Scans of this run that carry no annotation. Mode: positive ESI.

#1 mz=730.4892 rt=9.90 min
strong (>30%): 74.0971 183.1625
medium (5-30%): 147.1856 185.1594 292.2271 650.4460
weak (<5%): 605.4193 652.7856

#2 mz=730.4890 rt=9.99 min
strong (>30%): 74.0971 183.1626
medium (5-30%): 147.1856 185.1597 219.1739 220.1310 292.2268
weak (<5%): 75.9207 266.9141 650.4555 730.4958

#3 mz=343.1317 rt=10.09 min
strong (>30%): 343.1317
medium (5-30%): 55.0549 81.0706 95.0163 95.0859 105.0336 119.0493 121.1012 157.1007 169.1016
weak (<5%): 55.0211 109.1014 131.0859 181.1015 229.1165 241.1221

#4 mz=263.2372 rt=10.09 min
strong (>30%): 67.0549 81.0705 93.0704 95.0861 109.1016 123.1171 133.1013 147.1169 245.2266 263.2362
medium (5-30%): 55.0549 57.0707 69.0705 71.0861 79.0548 83.0498 83.0861 85.0653 91.0548 97.0650 97.1017 99.0809 105.0704 107.0859 119.0860 121.1014 135.1173 137.0963 137.1328 149.1329 161.1325 163.1481 165.1643 175.1486 189.1640 219.2103

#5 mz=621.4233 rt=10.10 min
strong (>30%): 74.0971 183.1624
medium (5-30%): 147.1858 185.1597
weak (<5%): 57.0705 277.1104 621.4169

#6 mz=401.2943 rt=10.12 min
strong (>30%): 74.0971 343.1314
medium (5-30%): 57.0707 80.9484 183.1627 303.3266
weak (<5%): 102.8754 127.8784 305.3447 352.9970

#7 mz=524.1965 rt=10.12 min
strong (>30%): 74.0971
medium (5-30%): 57.0706
weak (<5%): 237.2001 267.0887 276.2832 302.3085 510.7842

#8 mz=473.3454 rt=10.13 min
strong (>30%): 473.3462
medium (5-30%): 74.0972 261.1314
weak (<5%): 53.0460 57.0705 74.1012 100.9439 121.1022 172.0560 172.1743 316.9017

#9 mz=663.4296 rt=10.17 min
strong (>30%): 663.4299
medium (5-30%): 74.0971 543.3849
weak (<5%): 54.9101 180.2016 240.0973 303.3266 318.2861 463.2583 492.1253 525.7988 597.0758

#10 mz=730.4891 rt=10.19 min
strong (>30%): 74.0971 183.1625
medium (5-30%): 147.1864 185.1592 650.4517
weak (<5%): 292.2272 605.4244

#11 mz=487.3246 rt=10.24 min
strong (>30%): 487.3181
medium (5-30%): 74.0972 261.1314
weak (<5%): 189.2156 209.1367 222.0036 250.2874 289.0121 371.1614

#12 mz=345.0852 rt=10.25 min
strong (>30%): 345.0853
medium (5-30%): 57.0706 67.0548 81.0702 95.0862 109.1015 119.0855 143.0859 145.1003 187.0753 196.1223 216.2054 237.1276 265.1584
weak (<5%): 51.9760 195.0820 293.9115

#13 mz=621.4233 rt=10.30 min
strong (>30%): 74.0971 183.1626
medium (5-30%): 147.1858 185.1591 217.2042
weak (<5%): 303.3264

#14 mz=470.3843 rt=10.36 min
strong (>30%): 74.0971
medium (5-30%): 57.0706 219.0356
weak (<5%): 86.1004

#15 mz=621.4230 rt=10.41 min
strong (>30%): 74.0971 183.1626
medium (5-30%): 147.1858 185.1594 621.4146

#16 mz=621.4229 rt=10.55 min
strong (>30%): 74.0971 183.1624
medium (5-30%): 147.1858 185.1595

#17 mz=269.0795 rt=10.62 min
strong (>30%): 142.9388 269.0794
medium (5-30%): 217.2685
weak (<5%): 69.0705 80.9486 81.0708

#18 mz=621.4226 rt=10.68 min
strong (>30%): 74.0971 183.1626
medium (5-30%): 147.1864 185.1601

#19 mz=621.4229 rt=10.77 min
strong (>30%): 74.0971 183.1624
medium (5-30%): 147.1855 185.1589

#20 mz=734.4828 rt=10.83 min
strong (>30%): 74.0971 183.1625 185.1593
medium (5-30%): 147.1856
weak (<5%): 184.1657 294.2256

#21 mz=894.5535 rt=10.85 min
strong (>30%): 74.0971 183.1624 185.1595
medium (5-30%): 147.1852 292.2281 294.2242 401.2942 403.2912
weak (<5%): 405.2847

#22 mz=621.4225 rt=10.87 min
strong (>30%): 74.0971 183.1624
medium (5-30%): 147.1856 185.1593

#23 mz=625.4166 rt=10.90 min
strong (>30%): 74.0971 185.1594
medium (5-30%): 147.1859 183.1623
weak (<5%): 75.1006

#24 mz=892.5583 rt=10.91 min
strong (>30%): 74.0971 183.1625
medium (5-30%): 147.1857 185.1594 217.9911 292.2275 401.2939 403.2911
weak (<5%): 294.2258

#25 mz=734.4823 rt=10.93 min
strong (>30%): 74.0971 183.1625 185.1594
medium (5-30%): 147.1858
weak (<5%): 184.1665 217.2311 294.2248

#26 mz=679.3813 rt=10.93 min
strong (>30%): 74.0971 132.0553
medium (5-30%): 134.0524 183.1629 205.1449 241.1202
weak (<5%): 96.0790 147.1861 185.1596 243.1179 350.1872 352.1836

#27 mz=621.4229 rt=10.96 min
strong (>30%): 74.0971 183.1625
medium (5-30%): 147.1858 185.1593

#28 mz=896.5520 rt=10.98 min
strong (>30%): 74.0971 183.1624 185.1594
medium (5-30%): 75.1003 147.1855 217.0966 401.2938 403.2918 405.2856
weak (<5%): 294.2248

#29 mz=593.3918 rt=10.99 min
strong (>30%): 74.0971 183.1624
medium (5-30%): 147.1854 185.1599 310.3119
weak (<5%): 281.7050 354.9048

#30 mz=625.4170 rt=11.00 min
strong (>30%): 74.0971 185.1594
medium (5-30%): 147.1859 183.1625
weak (<5%): 217.8487

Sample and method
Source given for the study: environmental samples
Mass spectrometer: Q Exactive HF
Preparation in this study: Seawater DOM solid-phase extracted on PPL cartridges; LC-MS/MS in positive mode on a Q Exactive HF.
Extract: PPL solid-phase extraction
Method: LC-MS/MS positive mode, Q Exactive HF
Setting: ocean cast 43
Material: seawater dissolved organic matter
Dataset: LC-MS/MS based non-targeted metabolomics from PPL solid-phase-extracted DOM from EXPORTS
